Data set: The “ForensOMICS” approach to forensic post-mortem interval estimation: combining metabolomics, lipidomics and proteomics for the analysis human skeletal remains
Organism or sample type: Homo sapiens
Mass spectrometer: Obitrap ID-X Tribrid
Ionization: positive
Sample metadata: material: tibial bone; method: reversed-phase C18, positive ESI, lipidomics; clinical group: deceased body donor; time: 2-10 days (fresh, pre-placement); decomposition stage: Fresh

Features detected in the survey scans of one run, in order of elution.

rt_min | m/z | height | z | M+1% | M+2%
10.46 | 679.706 | 4.0e5 | - | - | -
10.46 | 622.440 | 3.4e5 | - | - | -
10.46 | 758.667 | 3.0e5 | - | - | -
10.46 | 711.568 | 2.5e5 | - | - | -
10.47 | 840.726 | 3.7e5 | - | - | -
10.47 | 491.875 | 2.5e5 | - | - | -
10.49 | 865.595 | 4.7e5 | - | - | -
10.49 | 817.643 | 3.4e5 | - | - | -
10.49 | 841.730 | 3.3e5 | - | - | -
10.49 | 585.440 | 3.1e5 | - | - | -
10.49 | 407.337 | 2.5e5 | - | - | -
10.50 | 773.649 | 4.0e5 | - | - | -
10.50 | 554.392 | 2.9e5 | - | - | -
10.50 | 500.379 | 2.7e5 | - | - | -
10.50 | 395.356 | 2.7e5 | - | - | -
10.51 | 737.648 | 1.4e6 | - | - | -
10.51 | 772.645 | 4.3e5 | - | - | -
10.51 | 868.753 | 4.2e5 | - | - | -
10.51 | 867.745 | 3.9e5 | - | - | -
10.51 | 858.753 | 3.2e5 | - | - | -
10.51 | 875.750 | 2.7e5 | - | - | -
10.51 | 1011.842 | 4.0e5 | - | - | -
10.51 | 888.110 | 3.6e5 | - | - | -
10.51 | 924.639 | 3.2e5 | - | - | -
10.51 | 1053.768 | 2.6e5 | - | - | -
10.51 | 874.747 | 2.6e5 | - | - | -
10.52 | 836.588 | 7.8e5 | - | - | -
10.52 | 469.361 | 3.3e5 | - | - | -
10.52 | 704.542 | 2.7e5 | - | - | -
10.53 | 727.623 | 6.9e5 | 1 | 62 | -
10.53 | 838.743 | 6.2e5 | - | - | -
10.53 | 866.738 | 6.0e5 | - | - | -
10.53 | 1057.293 | 4.9e5 | - | - | -
10.53 | 837.089 | 3.4e5 | - | - | -
10.53 | 648.665 | 3.3e5 | - | - | -
10.53 | 810.717 | 2.8e5 | 1 | 70 | -
10.54 | 872.769 | 9.8e5 | 1 | 83 | -
10.54 | 829.726 | 9.3e5 | 1 | 58 | -
10.54 | 1054.295 | 5.9e5 | - | - | -
10.54 | 724.659 | 5.3e5 | 1 | 66 | -
10.54 | 800.673 | 4.3e5 | - | - | -
10.54 | 636.780 | 4.0e5 | - | - | -
10.54 | 599.503 | 3.8e5 | 1 | 43 | -
10.54 | 673.494 | 3.7e5 | - | - | -
10.54 | 929.797 | 3.3e5 | - | - | -
10.54 | 497.388 | 2.5e5 | - | - | -
10.55 | 764.674 | 1.2e6 | 1 | 59 | -
10.55 | 554.426 | 3.3e5 | - | - | -
10.55 | 901.767 | 2.9e5 | - | - | -
10.55 | 713.009 | 2.4e5 | - | - | -
10.56 | 790.690 | 1.1e6 | - | - | -
10.56 | 898.784 | 1.0e6 | 1 | 74 | -
10.56 | 879.610 | 1.0e6 | - | - | -
10.56 | 703.539 | 1.0e6 | - | - | -
10.56 | 821.569 | 8.8e5 | - | - | -
10.56 | 902.125 | 7.6e5 | - | - | -
10.56 | 1055.296 | 6.8e5 | 1 | 91 | -
10.56 | 1184.842 | 4.4e5 | 1 | 59 | -
10.56 | 844.585 | 4.2e5 | - | - | -
10.56 | 761.545 | 3.7e5 | - | - | -
10.56 | 1058.291 | 3.3e5 | - | - | -
10.56 | 746.526 | 3.0e5 | - | - | -
10.56 | 577.519 | 2.9e5 | - | - | -
10.56 | 877.664 | 2.7e5 | - | - | -
10.56 | 646.969 | 2.7e5 | - | - | -
10.57 | 894.773 | 6.5e5 | 1 | 70 | -
10.57 | 799.663 | 6.5e5 | - | - | -
10.57 | 949.824 | 6.0e5 | - | - | -
10.57 | 928.794 | 3.7e5 | - | - | -
10.57 | 845.722 | 2.7e5 | - | - | -
10.58 | 603.534 | 3.3e5 | - | - | -
10.58 | 627.101 | 2.7e5 | - | - | -
10.59 | 798.659 | 7.6e5 | - | - | -
10.59 | 548.727 | 5.7e5 | - | - | -
10.59 | 791.693 | 5.5e5 | 1 | 43 | -
10.59 | 826.690 | 5.3e5 | - | - | -
10.59 | 921.798 | 7.9e5 | 1 | 60 | -
10.59 | 607.094 | 5.6e5 | - | - | -
10.59 | 585.476 | 3.5e5 | - | - | -
10.59 | 852.707 | 3.0e5 | - | - | -
10.59 | 665.796 | 2.5e5 | - | - | -
10.59 | 973.861 | 2.5e5 | - | - | -
10.60 | 994.842 | 1.2e6 | 1 | 68 | -
10.60 | 616.959 | 3.0e5 | - | - | -
10.61 | 816.705 | 5.7e5 | - | - | -
10.61 | 824.675 | 4.6e5 | 1 | 46 | -
10.61 | 887.608 | 4.3e5 | - | - | -
10.61 | 722.644 | 3.1e5 | - | - | -
10.61 | 931.634 | 2.8e5 | - | - | -
10.61 | 868.707 | 2.6e5 | - | - | -
10.61 | 700.557 | 2.6e5 | - | - | -
10.62 | 971.764 | 2.5e5 | - | - | -
10.63 | 646.649 | 5.3e5 | 1 | 39 | -
10.64 | 685.552 | 6.8e5 | 1 | 48 | -
10.64 | 963.758 | 3.8e5 | - | - | -
10.64 | 817.709 | 3.2e5 | 1 | 45 | -
10.65 | 878.779 | 5.6e5 | - | - | -
10.66 | 867.703 | 3.0e5 | - | - | -
10.67 | 961.742 | 4.8e5 | 1 | 66 | -
10.67 | 881.115 | 2.7e5 | - | - | -
